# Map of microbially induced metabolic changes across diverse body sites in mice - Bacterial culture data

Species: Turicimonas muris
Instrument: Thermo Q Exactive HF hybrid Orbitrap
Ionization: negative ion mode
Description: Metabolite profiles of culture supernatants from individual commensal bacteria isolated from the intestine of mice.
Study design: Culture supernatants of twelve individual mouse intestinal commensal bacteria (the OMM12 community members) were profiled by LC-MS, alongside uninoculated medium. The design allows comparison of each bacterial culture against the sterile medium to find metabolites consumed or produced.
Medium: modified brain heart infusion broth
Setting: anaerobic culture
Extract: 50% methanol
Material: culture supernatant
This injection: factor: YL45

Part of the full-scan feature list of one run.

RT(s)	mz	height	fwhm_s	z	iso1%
404	412.716	2.2e4	12	-	-
404	248.032	2.1e4	4	-	-
404	514.610	1.9e4	9	-	-
404	470.674	1.8e4	9	-	-
404	394.007	1.8e4	11	-	-
404	328.113	1.7e4	4	-	-
404	177.912	1.6e4	7	-	-
404	494.591	1.4e4	5	-	-
404	692.479	1.2e4	5	-	-
405	499.202	1.1e5	4	1	27
405	222.029	9.3e4	5	-	-
405	162.800	6.0e4	6	-	-
405	520.601	5.5e4	10	-	-
405	352.761	4.9e4	9	-	-
405	236.844	4.9e4	14	-	-
405	224.026	2.5e4	5	-	-
405	230.809	2.5e4	10	-	-
405	636.518	2.4e4	8	-	-
405	564.582	2.2e4	9	-	-
405	326.909	2.0e4	4	-	-
405	164.796	2.0e4	6	-	-
405	324.911	1.8e4	4	-	-
405	197.756	1.8e4	8	-	-
405	310.000	1.7e4	4	-	-
405	223.899	1.5e4	8	-	-
405	195.760	1.5e4	8	-	-
405	396.004	1.3e4	5	-	-
405	100.933	1.3e4	17	-	-
405	472.671	1.3e4	7	-	-
405	511.920	1.2e4	8	-	-
405	294.802	8.1e4	14	-	-
405	289.943	7.3e4	5	1	11
405	338.784	5.4e4	10	-	-
405	334.790	5.2e4	10	-	-
405	435.991	4.7e4	10	-	-
405	300.045	3.7e4	5	-	-
405	354.758	3.6e4	9	-	-
405	356.181	3.2e4	9	-	-
405	290.016	2.5e4	4	-	-
405	448.666	2.5e4	10	-	-
405	521.184	2.1e4	3	-	-
405	468.677	1.9e4	10	-	-
405	147.044	1.9e4	6	-	-
405	222.100	1.9e4	6	-	-
405	408.722	1.8e4	7	-	-
405	238.841	1.7e4	14	-	-
405	419.155	1.6e4	3	-	-
405	358.003	1.5e4	3	-	-
405	632.524	1.4e4	8	-	-
405	302.149	1.4e4	7	-	-
405	450.706	1.3e4	6	-	-
405	92.923	1.2e4	6	-	-
405	323.075	1.1e4	11	-	-
405	129.038	1.1e4	18	-	-
405	368.734	1.1e4	7	-	-
405	192.928	1.1e4	4	-	-
406	316.737	5.7e4	3	-	-
406	234.847	5.2e4	14	-	-
406	388.062	4.7e4	19	-	-
406	454.701	2.9e4	8	-	-
406	296.064	2.7e4	5	-	-
406	350.764	2.7e4	10	-	-
406	286.139	1.9e4	8	-	-
406	528.633	1.4e4	7	-	-
406	160.858	1.3e4	4	-	-
406	555.902	1.2e4	7	-	-
406	178.886	1.2e4	11	-	-
406	466.680	1.1e4	7	-	-
406	551.908	1.1e4	8	-	-
406	183.847	4.2e4	6	-	-
406	394.745	3.5e4	10	-	-
406	185.844	3.2e4	5	-	-
406	105.989	2.6e4	6	-	-
406	451.965	1.4e4	7	-	-
406	418.751	1.3e4	9	-	-
406	398.739	1.3e4	9	-	-
407	279.108	9.1e4	6	1	18
407	92.944	7.2e4	7	-	-
407	300.119	5.9e4	4	-	-
407	94.942	4.9e4	5	-	-
407	204.042	3.0e4	7	-	-
407	556.311	2.6e4	12	1	44
407	341.145	2.5e4	4	-	-
407	84.009	2.4e4	11	-	-
407	489.270	2.3e4	8	1	39
407	336.095	2.2e4	4	-	-
407	340.781	1.8e4	12	-	-
407	317.040	1.4e4	6	-	-
407	377.121	1.4e4	4	-	-
407	130.874	1.3e4	13	-	-
408	336.787	8.3e4	13	-	-
408	237.100	3.9e4	5	-	-
408	525.246	1.4e4	7	-	-
408	239.097	1.3e4	3	-	-
408	308.779	1.1e4	12	-	-
408	330.202	8.1e4	6	1	23
408	452.703	2.6e4	10	-	-
408	633.323	1.8e4	9	-	-
408	392.748	1.8e4	8	-	-
408	164.909	1.7e4	9	-	-
408	456.698	1.6e4	8	-	-
408	368.175	1.5e4	4	-	-
408	320.805	1.4e4	8	-	-
408	475.174	1.3e4	3	-	-
408	356.755	1.3e4	7	-	-
408	261.079	1.2e4	4	-	-
408	414.713	1.2e4	8	-	-
408	526.636	1.2e4	3	-	-
409	280.825	1.1e5	12	-	-
409	315.035	8.2e4	5	-	-
409	222.867	7.1e4	15	-	-
409	292.805	5.9e4	14	-	-
409	112.962	5.1e4	9	-	-
409	344.818	4.4e4	8	-	-
409	366.178	4.3e4	4	-	-
409	337.017	3.7e4	6	-	-
409	290.927	1.9e4	3	-	-
409	406.771	1.8e4	6	-	-
409	420.748	1.8e4	9	-	-
409	357.213	1.7e4	5	-	-
409	372.993	1.6e4	4	-	-
409	292.924	1.6e4	3	-	-
409	455.189	1.5e4	4	-	-
409	462.732	1.5e4	7	-	-
409	329.126	1.4e4	4	-	-
409	464.729	1.2e4	5	-	-
409	374.990	1.2e4	3	-	-
410	417.216	8.4e4	6	1	22
410	235.108	7.4e4	6	-	-
410	453.192	4.9e4	4	-	-
410	404.774	3.3e4	8	-	-
410	396.742	3.0e4	9	-	-
410	282.822	2.8e4	11	-	-
410	317.032	2.6e4	5	-	-
410	428.779	1.6e4	8	-	-
410	364.786	1.5e4	9	-	-
410	271.084	1.3e4	4	-	-
410	74.962	1.2e4	10	-	-
410	472.761	1.2e4	7	-	-
410	339.014	1.1e4	4	-	-
410	168.875	1.1e4	11	-	-
410	162.912	1.0e5	15	-	-
410	128.877	9.7e4	12	-	-
410	112.963	8.8e4	9	-	-
410	290.854	6.4e4	9	-	-
410	346.815	5.7e4	7	-	-
410	419.205	5.4e4	5	1	20
410	102.937	3.1e4	14	-	-
410	362.789	3.0e4	9	-	-
410	414.803	3.0e4	6	-	-
410	325.064	2.5e4	6	-	-
410	279.058	2.3e4	7	-	-
410	174.864	2.1e4	11	-	-
410	499.145	1.8e4	4	-	-
410	430.776	1.8e4	9	-	-
410	306.828	1.7e4	11	-	-
410	498.764	1.4e4	6	-	-
410	394.975	1.4e4	5	-	-
410	347.046	1.4e4	9	-	-
411	257.956	9.4e4	3	-	-
411	441.187	9.1e4	5	1	14
411	188.045	6.9e4	4	-	-
411	354.847	6.4e4	7	-	-
411	370.821	3.2e4	9	-	-
411	348.813	3.2e4	8	-	-
411	232.896	3.0e4	11	-	-
411	190.042	2.1e4	5	-	-
411	390.059	2.0e4	16	-	-
411	402.777	1.9e4	7	-	-
411	501.142	1.8e4	4	-	-
411	509.174	1.7e4	5	-	-
411	474.758	1.4e4	7	-	-
411	322.152	1.3e4	5	-	-
411	488.735	1.2e4	5	-	-
411	422.745	1.2e4	9	-	-
411	324.019	1.1e4	8	-	-
411	265.987	9.6e4	7	1	9
411	364.197	5.2e4	3	-	-
411	310.149	3.6e4	3	-	-
411	372.818	2.5e4	10	-	-
411	412.806	2.3e4	7	-	-
412	293.149	7.8e4	6	1	13
412	283.163	7.8e4	3	-	-
412	451.215	7.6e4	5	1	22
412	356.844	6.7e4	8	-	-
412	146.982	2.5e4	9	-	-
412	440.805	2.1e4	7	-	-
412	318.119	2.0e4	3	-	-
412	416.800	1.5e4	8	-	-
412	446.020	1.4e4	9	-	-
412	351.108	1.2e4	5	-	-
412	564.257	1.1e4	5	-	-
413	172.940	1.2e5	10	-	-
413	254.904	1.0e5	11	-	-
413	364.876	1.0e5	7	-	-
413	459.226	9.8e4	12	1	27
413	529.284	8.7e4	5	-	-
413	155.009	8.3e4	3	-	-
413	312.863	8.1e4	8	-	-
413	366.873	6.4e4	8	-	-
